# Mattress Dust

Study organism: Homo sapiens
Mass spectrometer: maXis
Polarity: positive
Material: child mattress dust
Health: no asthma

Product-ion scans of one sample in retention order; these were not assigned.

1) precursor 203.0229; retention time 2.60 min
strong (>30%): 115.0545 118.0650 132.0794 142.0652 143.0726 144.0809 146.0600
medium (5-30%): 91.0531 117.0567 130.0641 145.0806 159.0905 170.0589 188.0710

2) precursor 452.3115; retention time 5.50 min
strong (>30%): 156.0760 452.3110

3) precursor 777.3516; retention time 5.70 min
strong (>30%): 777.3513

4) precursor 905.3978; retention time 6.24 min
strong (>30%): 905.3995

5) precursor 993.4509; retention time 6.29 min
strong (>30%): 993.4535

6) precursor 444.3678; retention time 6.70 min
strong (>30%): 307.2623 444.3667
medium (5-30%): 95.0857 99.0439 109.1016 119.0835 123.1163 133.1008 147.1167 161.1309 245.2260 263.2365 308.2658 325.2728

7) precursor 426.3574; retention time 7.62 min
strong (>30%): 307.2626 308.2665
medium (5-30%): 95.0848 426.3548
weak (<5%): 107.0848 109.1013 121.1025 123.1196 149.1326 309.2694

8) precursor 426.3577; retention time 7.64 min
strong (>30%): 307.2626
medium (5-30%): 95.0862 109.1004 308.2653 426.3581
weak (<5%): 105.0672 123.1168 133.1020 135.1169 147.1158 309.2675

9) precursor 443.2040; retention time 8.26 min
strong (>30%): 443.2031
medium (5-30%): 142.9379 283.2632 323.2947 363.2449 419.1808 437.1884

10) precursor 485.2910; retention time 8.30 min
strong (>30%): 142.9372 365.1447 367.2819 383.1575 401.1637 419.1756 437.1879 485.2886
medium (5-30%): 420.1748

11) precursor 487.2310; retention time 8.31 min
strong (>30%): 487.2307
medium (5-30%): 142.9387 367.2779 383.1566 401.1685 419.1776 420.1839 437.1869 485.2864
weak (<5%): 365.1453 366.1485 384.1601 407.2733 438.1913

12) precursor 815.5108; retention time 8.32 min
strong (>30%): 815.5101
medium (5-30%): 487.2280 488.2358
weak (<5%): 353.3524 489.2283

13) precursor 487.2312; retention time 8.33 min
strong (>30%): 487.2316
medium (5-30%): 142.9386 365.1468 383.1552 401.1654 419.1765 437.1846 485.2878
weak (<5%): 367.2793 407.2716 420.1791 421.1788 438.1874

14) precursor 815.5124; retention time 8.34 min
strong (>30%): 815.5112
medium (5-30%): 487.2338

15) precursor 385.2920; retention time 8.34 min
strong (>30%): 297.2780
medium (5-30%): 282.2769 283.2631 298.2827 324.3260 325.3297 385.2918

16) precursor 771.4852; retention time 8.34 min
strong (>30%): 771.4852

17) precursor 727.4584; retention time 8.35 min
strong (>30%): 727.4580

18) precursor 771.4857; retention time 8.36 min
strong (>30%): 771.4857

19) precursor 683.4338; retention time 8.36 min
strong (>30%): 683.4341
weak (<5%): 597.3256

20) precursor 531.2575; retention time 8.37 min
strong (>30%): 531.2565
medium (5-30%): 201.1140 283.2628 411.3087 451.2991
weak (<5%): 528.4280

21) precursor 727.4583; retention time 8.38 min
strong (>30%): 727.4588

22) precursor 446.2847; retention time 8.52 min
strong (>30%): 446.2831
medium (5-30%): 310.2816 443.3336

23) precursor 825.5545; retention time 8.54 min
strong (>30%): 825.5543
weak (<5%): 825.7242

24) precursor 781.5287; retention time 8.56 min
strong (>30%): 781.5283

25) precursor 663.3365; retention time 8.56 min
strong (>30%): 663.3365
weak (<5%): 543.3831 544.3895

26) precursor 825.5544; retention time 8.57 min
strong (>30%): 825.5552

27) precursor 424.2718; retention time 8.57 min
strong (>30%): 324.3262
medium (5-30%): 424.2715
weak (<5%): 311.2923

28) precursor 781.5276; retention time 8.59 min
strong (>30%): 781.5276
weak (<5%): 311.2884 430.3876

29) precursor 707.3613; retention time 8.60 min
strong (>30%): 707.3608
weak (<5%): 184.0709 380.3478 587.4081

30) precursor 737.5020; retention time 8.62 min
strong (>30%): 737.5015

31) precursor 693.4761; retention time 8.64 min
strong (>30%): 693.4762
weak (<5%): 371.1614

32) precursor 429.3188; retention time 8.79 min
strong (>30%): 429.3184
medium (5-30%): 311.2943
weak (<5%): 312.2987 324.3231

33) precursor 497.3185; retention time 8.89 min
strong (>30%): 497.3182 497.8184

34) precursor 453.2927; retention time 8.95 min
strong (>30%): 453.2921
medium (5-30%): 177.1141

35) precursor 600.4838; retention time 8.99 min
strong (>30%): 215.1279 311.2952
medium (5-30%): 216.1324 312.2979 600.4835
weak (<5%): 97.0990 125.0973 135.0798 135.1144 171.1018 217.1312 313.2992

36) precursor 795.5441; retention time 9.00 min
strong (>30%): 795.5455

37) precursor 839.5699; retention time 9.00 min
strong (>30%): 839.5703

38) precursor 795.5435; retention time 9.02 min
strong (>30%): 795.5428

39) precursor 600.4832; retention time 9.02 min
strong (>30%): 215.1277 311.2948 600.4821
medium (5-30%): 216.1320 312.2995
weak (<5%): 125.0979 313.2986

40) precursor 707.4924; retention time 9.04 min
strong (>30%): 707.4917

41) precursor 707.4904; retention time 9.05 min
strong (>30%): 707.4902
weak (<5%): 133.0880 184.0732 383.1862

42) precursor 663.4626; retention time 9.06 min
strong (>30%): 663.4642

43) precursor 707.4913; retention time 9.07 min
strong (>30%): 707.4915
weak (<5%): 184.0728

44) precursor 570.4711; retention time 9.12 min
strong (>30%): 215.1281 311.2941 570.4703
medium (5-30%): 216.1320 312.2981 368.3519
weak (<5%): 97.0993 123.1176 125.0945 133.0844 199.1342 217.1330 313.3007 568.4253

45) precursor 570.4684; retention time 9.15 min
strong (>30%): 215.1279 311.2948
medium (5-30%): 133.0861 216.1316 312.2973 570.4723
weak (<5%): 125.0949 177.1105 183.2114 199.1336 217.1318 297.2780 313.2995 371.2288

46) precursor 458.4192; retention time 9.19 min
strong (>30%): 339.3253
medium (5-30%): 340.3283 341.3307 458.4201

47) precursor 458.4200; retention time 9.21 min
strong (>30%): 339.3248
medium (5-30%): 340.3285 458.4209
weak (<5%): 341.3314 415.1834

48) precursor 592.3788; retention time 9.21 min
strong (>30%): 592.3785
medium (5-30%): 377.2233

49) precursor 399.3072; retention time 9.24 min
strong (>30%): 399.3074
medium (5-30%): 311.2928
weak (<5%): 312.2961

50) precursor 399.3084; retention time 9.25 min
strong (>30%): 399.3072
medium (5-30%): 311.2955
weak (<5%): 283.2628 312.2975

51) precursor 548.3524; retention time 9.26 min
strong (>30%): 548.3520
weak (<5%): 133.0867 144.0767 166.0883 377.2100

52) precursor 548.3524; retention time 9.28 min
strong (>30%): 548.3530
medium (5-30%): 133.0866

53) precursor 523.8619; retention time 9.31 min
strong (>30%): 133.0850 177.1098 377.2149

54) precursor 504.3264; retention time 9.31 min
strong (>30%): 504.3279
medium (5-30%): 311.2946
weak (<5%): 144.0736 166.0905 221.1346 333.1884 481.2533 501.8227

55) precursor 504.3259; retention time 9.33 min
strong (>30%): 504.3261
weak (<5%): 133.0835 144.0775 166.0872 177.1126 333.1922 501.8172

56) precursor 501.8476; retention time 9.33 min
strong (>30%): 133.0862 144.0750 166.0904 177.1127 311.2985 312.2980 333.1904 419.2157

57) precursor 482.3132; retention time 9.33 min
strong (>30%): 482.3124
medium (5-30%): 162.9880 177.1097
weak (<5%): 133.0856 144.0748

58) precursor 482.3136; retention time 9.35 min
strong (>30%): 482.3114
weak (<5%): 133.0847 144.0763 162.9908 177.1127 333.1866 479.2997 479.7923

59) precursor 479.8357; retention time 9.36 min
strong (>30%): 133.0861 144.0762 160.9736 162.9894 177.1111 333.1889 377.2105 437.2368

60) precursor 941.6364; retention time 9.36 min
strong (>30%): 941.6370
weak (<5%): 427.1999
